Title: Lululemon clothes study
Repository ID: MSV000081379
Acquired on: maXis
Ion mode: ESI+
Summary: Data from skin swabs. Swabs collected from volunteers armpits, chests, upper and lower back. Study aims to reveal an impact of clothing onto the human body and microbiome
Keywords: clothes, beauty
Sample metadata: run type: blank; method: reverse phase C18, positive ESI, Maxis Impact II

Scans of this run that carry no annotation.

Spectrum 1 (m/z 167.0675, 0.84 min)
**Top [> 50 %]** 167.0694
**High [15–50 %]** 105.0376 / 151.1110 / 84.9699 / 133.9737 / 109.0657 / 151.0694 / 120.0831
**Mid [4–15 %]** 95.0863 / 121.0693 / 150.0285 / 138.9942 / 158.0132 / 151.0351

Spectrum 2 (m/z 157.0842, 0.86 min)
**Top [> 50 %]** 157.0833
**High [15–50 %]** 141.0551 / 141.0993 / 113.0615 / 134.0152 / 94.0387 / 95.0960
**Mid [4–15 %]** 112.0895 / 111.0819 / 116.0004 / 137.0197 / 99.0514 / 110.0600

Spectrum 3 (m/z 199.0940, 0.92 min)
**Top [> 50 %]** 199.0937
**High [15–50 %]** 181.0844 / 130.0880
**Mid [4–15 %]** 195.0558 / 182.0897 / 137.0124 / 159.9640 / 197.0495 / 96.0518 / 109.0634 / 163.0759 / 183.0341 / 99.0453

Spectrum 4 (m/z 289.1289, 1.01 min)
**Top [> 50 %]** 289.1316 / 230.0839
**High [15–50 %]** 257.1075 / 158.0780 / 243.0039 / 82.1049 / 170.0703 / 203.0687 / 130.0903 / 244.1104 / 95.0454 / 107.0471 / 190.0266 / 199.0280

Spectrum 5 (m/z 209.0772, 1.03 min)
**Top [> 50 %]** 209.0772
**High [15–50 %]** 123.0779 / 107.0842 / 170.0599 / 193.0362 / 173.0832 / 191.1070 / 160.0547 / 182.1488 / 97.0968 / 149.0614 / 191.0684 / 191.1428 / 165.1256

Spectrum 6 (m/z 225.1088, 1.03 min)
**Top [> 50 %]** 225.1066
**High [15–50 %]** 141.0771 / 155.1249 / 206.0909 / 109.1112 / 219.0536 / 171.9898 / 184.9845 / 207.0734 / 209.1526 / 111.1069 / 150.1257
**Mid [4–15 %]** 121.0998 / 161.1272

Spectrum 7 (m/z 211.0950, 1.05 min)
**Top [> 50 %]** 211.0932
**High [15–50 %]** 149.0589 / 187.9896 / 167.0736 / 195.0669 / 195.1392 / 128.0180 / 161.0034 / 200.7935 / 141.0440 / 181.0887 / 193.1497 / 123.1133 / 193.1002

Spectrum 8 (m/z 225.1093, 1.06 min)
**Top [> 50 %]** 225.1094
**High [15–50 %]** 206.0738 / 133.1012 / 202.0541 / 209.1555 / 209.0375 / 161.0615 / 143.1116 / 207.1013 / 171.1108 / 191.1070 / 209.0145 / 128.0721 / 209.0720

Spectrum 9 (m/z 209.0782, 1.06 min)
**Top [> 50 %]** 209.0780
**High [15–50 %]** 149.0614 / 200.0492 / 147.0695 / 115.1118 / 164.1061 / 163.0135 / 191.1042 / 129.0928 / 203.0574
**Mid [4–15 %]** 192.9726 / 192.1049 / 177.1256

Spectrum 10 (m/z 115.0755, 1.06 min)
**Top [> 50 %]** 115.0753
**High [15–50 %]** 97.0635

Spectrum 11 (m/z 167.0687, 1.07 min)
**Top [> 50 %]** 167.0673
**High [15–50 %]** 123.0814 / 107.0822 / 105.0313 / 130.9631 / 120.9771 / 128.0180 / 148.9720 / 151.0985 / 109.0696 / 147.9692 / 138.0517
**Mid [4–15 %]** 121.0603 / 146.9922

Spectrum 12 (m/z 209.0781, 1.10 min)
**Top [> 50 %]** 209.0779
**High [15–50 %]** 149.0639 / 177.0569 / 105.0357 / 193.0170 / 191.1485 / 133.0876 / 193.0835 / 134.1027
**Mid [4–15 %]** 188.0745 / 90.9779 / 125.0923 / 149.0396 / 182.0388

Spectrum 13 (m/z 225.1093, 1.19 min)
**Top [> 50 %]** 225.1102
**High [15–50 %]** 179.0684 / 176.0222 / 218.0586 / 191.1071 / 127.1116 / 203.0376 / 159.9691 / 207.0650
**Mid [4–15 %]** 195.0586 / 167.1020 / 209.0779 / 131.0871 / 167.0531

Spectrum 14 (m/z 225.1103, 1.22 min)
**Top [> 50 %]** 225.1092
**High [15–50 %]** 206.0765 / 207.1069 / 121.1063
**Mid [4–15 %]** 123.0845 / 223.0477 / 99.0472 / 125.0973 / 157.0780 / 97.0654 / 109.1028 / 191.0711 / 133.0988 / 173.1329

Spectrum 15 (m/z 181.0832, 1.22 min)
**Top [> 50 %]** 181.0831
**High [15–50 %]** 123.0393 / 99.0333 / 165.0941 / 159.9698 / 128.9389 / 113.0527 / 121.0690 / 141.9560 / 147.0790 / 163.0592 / 119.0876
**Mid [4–15 %]** 131.9754 / 156.1384

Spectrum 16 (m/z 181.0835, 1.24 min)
**Top [> 50 %]** 181.0834
**High [15–50 %]** 123.0452 / 159.9693
**Mid [4–15 %]** 119.9715 / 139.9581 / 98.1061 / 100.0427 / 121.0647 / 141.9584 / 136.0815 / 137.0986 / 106.0665 / 141.0532 / 163.9403

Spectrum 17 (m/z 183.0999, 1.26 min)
**Top [> 50 %]** 183.0992
**Mid [4–15 %]** 159.9664 / 160.0547 / 144.0517 / 95.0492 / 98.0607 / 102.0887 / 139.0432 / 151.0323 / 167.0699 / 149.0540 / 125.0409 / 147.0815 / 165.0858

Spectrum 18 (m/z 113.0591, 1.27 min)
**Top [> 50 %]** 113.0591
**High [15–50 %]** 95.0495

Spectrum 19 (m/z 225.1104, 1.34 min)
**Top [> 50 %]** 225.1066
**High [15–50 %]** 114.0917 / 183.0951 / 194.0834 / 135.0358 / 207.1347 / 114.1182 / 165.0538 / 123.0801
**Mid [4–15 %]** 184.0917 / 217.0773 / 198.0794 / 150.0452 / 149.0977

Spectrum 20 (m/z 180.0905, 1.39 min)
**Top [> 50 %]** 171.0814 / 143.1049
**High [15–50 %]** 123.0426 / 123.0095 / 159.0636 / 141.0582 / 144.1104 / 153.0730 / 162.0791 / 180.0938 / 163.0974 / 125.0991 / 127.0061 / 114.9580

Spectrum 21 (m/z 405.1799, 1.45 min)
**Top [> 50 %]** 217.0770 / 245.0698 / 263.0826
**High [15–50 %]** 199.0645 / 359.1801 / 180.0880 / 326.1110 / 227.0562 / 109.0989 / 143.1072 / 197.0525 / 370.9961 / 97.0675 / 263.0091

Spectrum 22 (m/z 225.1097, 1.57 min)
**Top [> 50 %]** 225.1091
**High [15–50 %]** 127.0331 / 177.9722 / 201.9721 / 123.0780 / 207.1329 / 200.9996 / 161.0945 / 209.0405
**Mid [4–15 %]** 121.1042 / 217.0805 / 223.0093 / 132.9749

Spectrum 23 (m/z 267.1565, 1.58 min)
**Top [> 50 %]** 267.1531
**High [15–50 %]** 232.1023 / 126.0988 / 176.9932 / 116.9631 / 204.9861 / 217.1509 / 221.0715 / 250.1463 / 249.1425 / 248.1251 / 138.0985 / 219.0420 / 261.9327

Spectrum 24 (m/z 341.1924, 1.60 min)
**Top [> 50 %]** 183.0988
**High [15–50 %]** 181.0849
**Mid [4–15 %]** 181.0593 / 163.0761 / 184.1000 / 182.0917 / 253.1000 / 301.2106 / 180.0639 / 183.2013 / 184.0757 / 197.0727 / 198.0713 / 179.0765

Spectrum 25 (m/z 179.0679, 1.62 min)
**Top [> 50 %]** 179.0705
**High [15–50 %]** 143.1035 / 100.0782 / 171.0872 / 81.0652 / 159.9664 / 161.0614 / 162.0486 / 143.0709 / 85.0339

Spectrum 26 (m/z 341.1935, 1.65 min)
**Top [> 50 %]** 183.0991
**High [15–50 %]** 181.0809
**Mid [4–15 %]** 186.1483 / 162.0791 / 182.0520 / 184.0984 / 233.0922 / 243.0194 / 182.0811 / 201.0031 / 167.0710 / 261.0662 / 199.0870 / 275.0230

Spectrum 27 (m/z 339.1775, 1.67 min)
**Top [> 50 %]** 181.0827
**High [15–50 %]** 183.0972
**Mid [4–15 %]** 195.0624 / 179.0738 / 153.0830 / 322.0872 / 225.1109 / 165.0822 / 215.0607 / 250.1022 / 182.0908 / 237.0710 / 225.0780 / 253.1190

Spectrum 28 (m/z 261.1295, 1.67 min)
**Top [> 50 %]** 261.1293
**High [15–50 %]** 245.0106 / 163.1484 / 199.0964 / 191.1402 / 95.0862 / 197.0300 / 209.1557 / 233.0894 / 240.0855 / 181.0888 / 207.1015 / 215.0607 / 81.0707

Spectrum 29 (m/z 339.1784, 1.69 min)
**Top [> 50 %]** 181.0827 / 183.0981
**High [15–50 %]** 182.0888 / 229.1115 / 276.1970 / 173.1122 / 223.1284
**Mid [4–15 %]** 225.1408 / 179.0632 / 181.0454 / 168.0663 / 213.0736 / 221.0983 / 239.1053

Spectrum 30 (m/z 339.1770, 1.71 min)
**Top [> 50 %]** 181.0840 / 183.0975
**High [15–50 %]** 182.0892 / 231.0781 / 337.1326 / 258.0891 / 149.0931 / 184.1055 / 204.0123 / 178.0493 / 229.0151 / 227.1264 / 333.1676 / 337.2001

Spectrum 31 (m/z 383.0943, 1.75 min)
**Top [> 50 %]** 383.0964
**High [15–50 %]** 225.1128 / 223.0877 / 183.1031 / 277.0712 / 206.0509 / 214.0483 / 222.0763 / 228.0845 / 229.1595 / 285.1009 / 181.0512 / 211.0942 / 237.0218

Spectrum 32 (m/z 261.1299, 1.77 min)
**Top [> 50 %]** 261.1299
**Mid [4–15 %]** 227.0942 / 252.0870 / 235.0881 / 185.0306 / 165.0898 / 214.1077 / 225.1107 / 154.9984 / 243.0785 / 244.1526 / 180.0076 / 143.0639 / 205.0801

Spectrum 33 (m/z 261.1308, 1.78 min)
**Top [> 50 %]** 261.1306
**Mid [4–15 %]** 97.0830 / 111.0837 / 125.0609 / 95.0492 / 212.0599 / 94.0655 / 174.9904 / 165.1229 / 149.0588 / 153.0532 / 97.0654 / 109.0633 / 215.0532

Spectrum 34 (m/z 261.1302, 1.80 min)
**Top [> 50 %]** 261.1303
**Mid [4–15 %]** 147.0405 / 247.0690 / 249.0796 / 163.0746 / 177.0170 / 114.0587 / 143.1259 / 195.1003 / 233.0407 / 86.0544 / 221.0596 / 169.0823 / 214.1008

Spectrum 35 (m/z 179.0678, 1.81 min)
**Top [> 50 %]** 179.0690
**High [15–50 %]** 123.0272 / 153.0534 / 161.0565 / 153.0879 / 114.1268 / 152.9548 / 137.0614 / 162.0817

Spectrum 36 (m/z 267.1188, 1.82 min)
**Top [> 50 %]** 267.1214
**High [15–50 %]** 209.1153 / 182.0951 / 159.0762 / 163.9735 / 212.0862 / 224.0990 / 217.0130 / 250.1021
**Mid [4–15 %]** 129.0521 / 132.0579 / 112.0345 / 169.0305 / 222.0704

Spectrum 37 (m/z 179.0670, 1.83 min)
**Top [> 50 %]** 137.0592 / 160.0575 / 145.0025 / 143.1061 / 151.1134
**High [15–50 %]** 107.0865 / 109.0657 / 161.1023 / 139.0716 / 109.0989

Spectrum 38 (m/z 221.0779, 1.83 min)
**Top [> 50 %]** 221.0795
**High [15–50 %]** 167.1074 / 149.0981 / 191.0826 / 185.1203 / 212.0691 / 204.1262 / 199.0846 / 184.1056 / 123.0782 / 109.0677 / 135.0037 / 171.0121
**Mid [4–15 %]** 195.0283

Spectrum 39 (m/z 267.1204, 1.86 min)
**Top [> 50 %]** 267.1185
**High [15–50 %]** 238.0596 / 265.1336 / 249.0574 / 109.0594 / 230.0863 / 248.1568 / 203.0520 / 197.1169 / 223.0274 / 251.0861
**Mid [4–15 %]** 179.1086 / 215.1251 / 226.0114

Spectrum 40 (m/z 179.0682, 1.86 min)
**Top [> 50 %]** 135.0847 / 166.0253 / 161.1073 / 153.0831 / 158.0007 / 121.0671 / 143.1046 / 155.1078 / 105.0274 / 161.0871 / 163.0087

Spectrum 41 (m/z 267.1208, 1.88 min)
**Top [> 50 %]** 267.1216
**High [15–50 %]** 157.0707 / 123.0847 / 225.0631 / 251.1079
**Mid [4–15 %]** 207.1130 / 221.1207 / 231.1599 / 181.0218 / 231.1204 / 125.0990 / 204.0719 / 189.0069 / 191.0548

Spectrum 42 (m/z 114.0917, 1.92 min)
**Top [> 50 %]** 114.0920
**Mid [4–15 %]** 97.0664

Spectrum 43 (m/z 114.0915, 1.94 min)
**Top [> 50 %]** 114.0904
**Mid [4–15 %]** 97.0636

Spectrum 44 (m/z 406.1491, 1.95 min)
**Top [> 50 %]** 303.0847
**High [15–50 %]** 304.0890 / 151.0397 / 205.0812 / 216.0956 / 261.0695 / 226.1727 / 155.1100 / 139.0385 / 227.0901 / 268.0726 / 104.0708 / 193.0595 / 152.0424

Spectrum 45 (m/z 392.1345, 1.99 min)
**Top [> 50 %]** 303.0878 / 223.0942
**High [15–50 %]** 304.0908 / 195.1063 / 294.1123 / 270.1735 / 165.0454 / 183.1016 / 303.0245 / 195.0698 / 209.0636 / 375.2313 / 191.0654 / 193.0835

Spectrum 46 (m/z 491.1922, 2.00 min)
**Top [> 50 %]** 291.0857
**High [15–50 %]** 139.0388 / 165.0556 / 247.0817 / 283.1594 / 199.0647 / 176.1227 / 250.0991 / 161.0945 / 236.1337 / 292.0991 / 489.2640
**Mid [4–15 %]** 200.0719 / 234.0786

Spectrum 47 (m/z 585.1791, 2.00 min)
**Top [> 50 %]** 383.1357 / 291.0884 / 139.0406
**High [15–50 %]** 301.1001 / 271.0777 / 215.0841 / 195.0059 / 225.1169 / 323.2140 / 385.1367 / 455.1811 / 342.1291 / 189.0562 / 268.1256

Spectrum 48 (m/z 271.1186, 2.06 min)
**Top [> 50 %]** 271.1189
**Mid [4–15 %]** 229.1187 / 228.1085 / 253.1406 / 211.0829 / 212.0699 / 135.0549 / 226.0945 / 187.0897 / 206.9954 / 235.1400 / 156.0639 / 182.0655 / 217.1262

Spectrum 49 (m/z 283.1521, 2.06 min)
**Top [> 50 %]** 283.1502
**Mid [4–15 %]** 222.0437 / 247.1328 / 179.0657 / 237.0648 / 252.0902 / 197.0495 / 194.1307 / 213.0763 / 281.1321 / 229.1173 / 99.0453 / 133.0668 / 225.0899

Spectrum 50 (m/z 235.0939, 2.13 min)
**Top [> 50 %]** 235.0955
**High [15–50 %]** 129.0637 / 148.1198 / 177.0677 / 170.1149
**Mid [4–15 %]** 171.0668 / 99.0435 / 125.0969 / 174.1516 / 199.1324 / 102.0890 / 209.0523 / 199.0425 / 218.1149

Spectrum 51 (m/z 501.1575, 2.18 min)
**Top [> 50 %]** 501.1578
**Mid [4–15 %]** 137.0591 / 185.0811 / 317.0829 / 187.0879 / 229.0723 / 239.1392 / 210.0582 / 269.1369 / 184.0758 / 195.0754 / 285.1301 / 491.1513 / 185.0037

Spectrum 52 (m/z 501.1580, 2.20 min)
**Top [> 50 %]** 501.1578
**Mid [4–15 %]** 283.1510 / 241.1435 / 285.1659 / 283.1211
**Low [≤ 4 %]** 155.1053 / 389.1140 / 125.0979 / 168.0767 / 97.0675 / 184.0758 / 229.0754 / 169.0903 / 224.0247

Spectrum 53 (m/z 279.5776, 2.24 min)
**Top [> 50 %]** 277.0735 / 263.0922 / 243.1596 / 155.0482 / 259.0627 / 257.9996 / 161.0138 / 131.0804 / 97.0715 / 158.9960 / 261.1375 / 159.0814 / 165.0056 / 247.0506

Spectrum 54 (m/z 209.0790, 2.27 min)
**Top [> 50 %]** 209.0775
**Mid [4–15 %]** 145.0504 / 179.0301 / 194.0584 / 178.0584 / 165.0542 / 151.0766 / 151.0375 / 163.0798 / 163.1052 / 125.0990 / 191.0329 / 93.0716 / 107.0844

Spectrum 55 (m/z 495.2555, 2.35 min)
**Top [> 50 %]** 251.1265
**High [15–50 %]** 372.1395 / 267.0908 / 85.0303 / 163.0414 / 267.1167 / 185.0746 / 385.1675 / 356.1529 / 491.5699 / 263.0916 / 379.1449 / 397.0890 / 165.0590

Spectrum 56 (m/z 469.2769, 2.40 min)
**Top [> 50 %]** 251.1248
**High [15–50 %]** 282.1465 / 252.1254 / 241.1429 / 281.1384 / 269.1343
**Mid [4–15 %]** 467.1351 / 181.1050 / 280.1163 / 283.1466 / 371.1573 / 310.1238 / 250.0709 / 267.1211

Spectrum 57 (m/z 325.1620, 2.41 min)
**Top [> 50 %]** 325.1634
**High [15–50 %]** 323.1470 / 307.1550 / 249.1426 / 199.0658
**Mid [4–15 %]** 243.0972 / 114.0864 / 153.0189 / 143.0330 / 209.1096 / 227.0973 / 279.1271 / 316.1320 / 99.0493

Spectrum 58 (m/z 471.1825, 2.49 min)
**Top [> 50 %]** 471.1833 / 283.1498
**High [15–50 %]** 181.0460 / 284.1546 / 469.1656 / 155.1127 / 281.1375 / 235.0914 / 207.1360 / 282.1565 / 226.1110 / 455.1685 / 325.1037 / 209.0809

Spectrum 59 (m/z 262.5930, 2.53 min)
**Top [> 50 %]** 193.0873 / 251.0867
**High [15–50 %]** 218.0737 / 227.1656 / 175.0770 / 201.1259 / 162.1048 / 244.1521 / 152.0550 / 252.0938 / 245.1396 / 161.1326 / 172.0930 / 182.0527

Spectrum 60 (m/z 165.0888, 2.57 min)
**Top [> 50 %]** 165.0883
**Mid [4–15 %]** 154.0554 / 137.0988 / 82.0184 / 121.0911 / 123.0803 / 147.0768 / 107.0452 / 91.0557 / 133.0738 / 128.9527 / 149.1369 / 148.0445 / 107.0967

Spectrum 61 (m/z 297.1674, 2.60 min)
**Top [> 50 %]** 297.1641 / 191.1079 / 203.0698 / 245.1129
**High [15–50 %]** 173.0991 / 279.1213 / 217.1306 / 239.0961 / 261.1921 / 153.0855 / 263.1074 / 272.0748 / 134.0519 / 167.0686

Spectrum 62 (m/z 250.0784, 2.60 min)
**Top [> 50 %]** 250.0816
**High [15–50 %]** 167.0275 / 107.0472 / 123.0449 / 238.0717 / 241.0771 / 215.1016 / 85.0286 / 165.0541 / 97.0361 / 137.1035 / 173.1096 / 215.0724 / 210.1044

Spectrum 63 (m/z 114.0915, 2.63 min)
**Top [> 50 %]** 114.0924
**Mid [4–15 %]** 96.0831

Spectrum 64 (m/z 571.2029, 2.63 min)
**Top [> 50 %]** 325.1620 / 181.0489 / 323.1437 / 267.1548 / 311.1447 / 569.2045 / 323.1104
**High [15–50 %]** 297.1014 / 325.1346 / 324.1491 / 339.1327 / 297.1649 / 319.1123 / 321.1341

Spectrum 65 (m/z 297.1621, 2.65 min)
**Top [> 50 %]** 279.1358 / 107.0493 / 181.0851 / 109.1010 / 199.0691 / 203.1059 / 171.0808 / 133.0643 / 211.0761 / 263.1287 / 97.0656 / 272.0887 / 278.1222 / 199.0977

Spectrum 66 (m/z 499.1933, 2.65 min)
**Top [> 50 %]** 499.1937 / 137.0606 / 271.0916
**High [15–50 %]** 323.1534 / 273.0910 / 251.1198 / 272.0966 / 273.1157 / 325.1627 / 183.0855 / 253.1400 / 255.0492 / 85.0672 / 193.0741

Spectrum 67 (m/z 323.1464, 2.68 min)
**Top [> 50 %]** 323.1486
**High [15–50 %]** 321.1241 / 251.1299
**Mid [4–15 %]** 163.0796 / 217.1215 / 287.1538 / 169.1263 / 183.1365 / 265.1056 / 286.2083 / 321.0834 / 265.1251 / 115.0748 / 225.1167

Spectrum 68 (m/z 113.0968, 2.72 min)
**Top [> 50 %]** 113.0952 / 95.0862

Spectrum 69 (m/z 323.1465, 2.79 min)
**Top [> 50 %]** 323.1473
**High [15–50 %]** 179.1113 / 195.1145 / 181.1131 / 83.0606 / 126.0900 / 271.1895 / 306.2365 / 290.0896 / 307.1422 / 155.1019 / 211.1074 / 270.1673 / 97.0656

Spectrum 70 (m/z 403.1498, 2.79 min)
**Top [> 50 %]** 113.0714
**High [15–50 %]** 145.0289 / 387.2112 / 169.0101 / 207.0645 / 145.0912 / 167.0669 / 285.1754 / 111.0441 / 137.0989 / 201.0762 / 301.1264 / 161.0517 / 181.0504

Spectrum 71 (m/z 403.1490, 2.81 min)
**Top [> 50 %]** 113.0714
**High [15–50 %]** 367.2236 / 114.0732 / 248.0844 / 213.1172 / 160.0876 / 233.0895 / 256.0965 / 303.1250 / 302.1377 / 132.0992 / 157.0807 / 254.1054 / 163.0365

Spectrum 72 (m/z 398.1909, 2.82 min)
**Top [> 50 %]** 266.1532 / 233.0792
**High [15–50 %]** 209.1269 / 237.1479 / 368.1171 / 157.1057 / 249.1534 / 198.1246 / 380.1452 / 200.1085 / 398.1885 / 202.1363 / 353.1006 / 123.0413

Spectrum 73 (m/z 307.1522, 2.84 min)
**Top [> 50 %]** 307.1501
**High [15–50 %]** 289.1437 / 266.1134
**Mid [4–15 %]** 247.0910 / 207.1014 / 172.9916 / 222.0645 / 171.1186 / 270.1734 / 290.2044 / 227.0602 / 283.1004 / 251.1268 / 279.1261

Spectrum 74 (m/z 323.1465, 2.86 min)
**Top [> 50 %]** 323.1432
**High [15–50 %]** 181.0487 / 199.0588 / 143.1091 / 127.0643 / 169.0925 / 151.0788 / 160.0798 / 193.0803 / 161.1221 / 236.0537 / 139.0733 / 184.0943 / 220.1720

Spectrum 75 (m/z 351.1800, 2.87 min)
**Top [> 50 %]** 351.1783
**High [15–50 %]** 349.1631
**Mid [4–15 %]** 184.1024 / 155.1099 / 270.0585 / 169.0911 / 179.0709 / 193.0969 / 299.0745 / 171.1341 / 329.0648 / 333.2150 / 109.0280 / 182.0492

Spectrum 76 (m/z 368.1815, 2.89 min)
**Top [> 50 %]** 236.1386
**High [15–50 %]** 218.1273 / 237.1436 / 368.1829
**Mid [4–15 %]** 181.0537 / 209.1537 / 225.0359 / 331.1472 / 229.1261 / 145.0549 / 219.1372 / 351.1456 / 366.1950 / 133.1001

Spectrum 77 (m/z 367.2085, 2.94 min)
**Top [> 50 %]** 367.2076 / 349.2000 / 141.0914 / 350.1776 / 189.0480 / 167.0898 / 360.1331 / 151.1084 / 233.1199 / 109.0614 / 199.0900 / 209.1442 / 310.1658
**High [15–50 %]** 209.1125

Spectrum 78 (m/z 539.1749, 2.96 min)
**Top [> 50 %]** 267.1576 / 181.0507
**High [15–50 %]** 268.1584 / 269.1663 / 137.0595 / 163.0738 / 281.1435 / 293.1336 / 537.1580 / 197.0802 / 343.1039 / 294.1418 / 97.0301 / 265.1343

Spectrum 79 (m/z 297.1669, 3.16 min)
**Top [> 50 %]** 297.1655 / 107.0483
**High [15–50 %]** 99.0444 / 93.0714 / 123.0800 / 133.0647 / 196.1334 / 119.0679 / 187.1657 / 221.1659 / 287.0710 / 187.1384 / 209.1566 / 156.0985

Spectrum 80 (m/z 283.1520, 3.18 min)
**Top [> 50 %]** 283.1504
**High [15–50 %]** 156.0641 / 209.1223 / 267.1626 / 272.1150 / 156.0094 / 127.1117 / 189.0946 / 99.0553 / 96.0558 / 166.0766 / 229.1417 / 224.0873
**Mid [4–15 %]** 147.0793

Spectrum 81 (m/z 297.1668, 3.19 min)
**Top [> 50 %]** 297.1684
**High [15–50 %]** 191.1045 / 279.1651 / 267.1692 / 181.0495 / 125.0924 / 126.0967 / 91.0558 / 237.1129 / 279.1284 / 133.0680 / 204.0948 / 239.1023 / 83.0896

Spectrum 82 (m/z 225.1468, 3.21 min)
**Top [> 50 %]** 225.1449
**High [15–50 %]** 209.1169 / 191.1061 / 207.1360 / 151.1165 / 204.0691 / 99.0493 / 206.1130 / 109.0260
**Mid [4–15 %]** 194.0753 / 121.0999 / 147.1179 / 163.1102 / 181.1187

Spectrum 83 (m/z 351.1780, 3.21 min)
**Top [> 50 %]** 351.1764
**High [15–50 %]** 349.1657 / 99.0439
**Mid [4–15 %]** 193.0695 / 109.0655 / 270.1244 / 319.1062 / 213.1549 / 237.0741 / 177.0542 / 237.0986 / 349.1176 / 177.1310 / 349.6550

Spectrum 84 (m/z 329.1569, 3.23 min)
**Top [> 50 %]** 329.1556 / 295.1886
**High [15–50 %]** 99.0464 / 297.1492 / 293.1743 / 181.1251 / 296.1950 / 237.1522 / 301.0721 / 107.0540 / 296.2000 / 179.1003 / 182.1864 / 311.1595

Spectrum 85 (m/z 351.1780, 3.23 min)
**Top [> 50 %]** 351.1775
**Mid [4–15 %]** 293.1714 / 233.1805 / 267.0823 / 333.0945 / 125.0031 / 201.1238 / 349.1621 / 280.1326 / 260.1083 / 305.1391 / 168.0661 / 180.1466 / 229.0469

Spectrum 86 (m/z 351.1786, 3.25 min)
**Top [> 50 %]** 351.1786
**High [15–50 %]** 349.2029
**Mid [4–15 %]** 315.1948 / 333.1690 / 109.1008 / 179.1147 / 335.1476 / 247.1410 / 219.0802 / 179.0657 / 173.1277 / 228.0785 / 207.0612 / 254.1464

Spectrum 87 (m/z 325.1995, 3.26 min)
**Top [> 50 %]** 325.1979
**High [15–50 %]** 163.0746
**Mid [4–15 %]** 181.0499 / 137.0603 / 291.1915 / 151.0764 / 133.0679 / 323.1405 / 273.1372 / 295.1394 / 175.0738 / 309.2058 / 170.1197 / 223.1311

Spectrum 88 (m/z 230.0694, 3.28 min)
**Top [> 50 %]** 150.0636 / 105.0346 / 230.0706
**High [15–50 %]** 149.0586 / 215.0200 / 106.0358 / 179.0002 / 151.0610 / 212.0998 / 213.1082 / 169.1211 / 184.1647 / 225.0597 / 167.1045

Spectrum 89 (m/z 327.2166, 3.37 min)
**Top [> 50 %]** 125.0962 / 99.0453 / 309.2072 / 133.1022 / 327.2120
**High [15–50 %]** 233.1508 / 107.0893 / 215.1423 / 309.1718 / 161.1332 / 85.0267 / 188.1126 / 205.1258 / 325.2009

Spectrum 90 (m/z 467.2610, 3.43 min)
**Top [> 50 %]** 467.2610 / 465.2402
**High [15–50 %]** 449.2418 / 229.1265 / 249.1346 / 295.1548 / 188.0744 / 202.1051 / 345.1821 / 281.1737 / 179.0846 / 165.0899 / 251.1269 / 258.1754

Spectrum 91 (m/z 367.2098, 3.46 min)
**Top [> 50 %]** 367.2076 / 365.1931
**High [15–50 %]** 349.2058 / 251.1183 / 347.1796 / 350.2042
**Mid [4–15 %]** 338.1077 / 165.0721 / 273.1529 / 223.0970 / 99.0871 / 267.1218 / 182.0953 / 183.0988
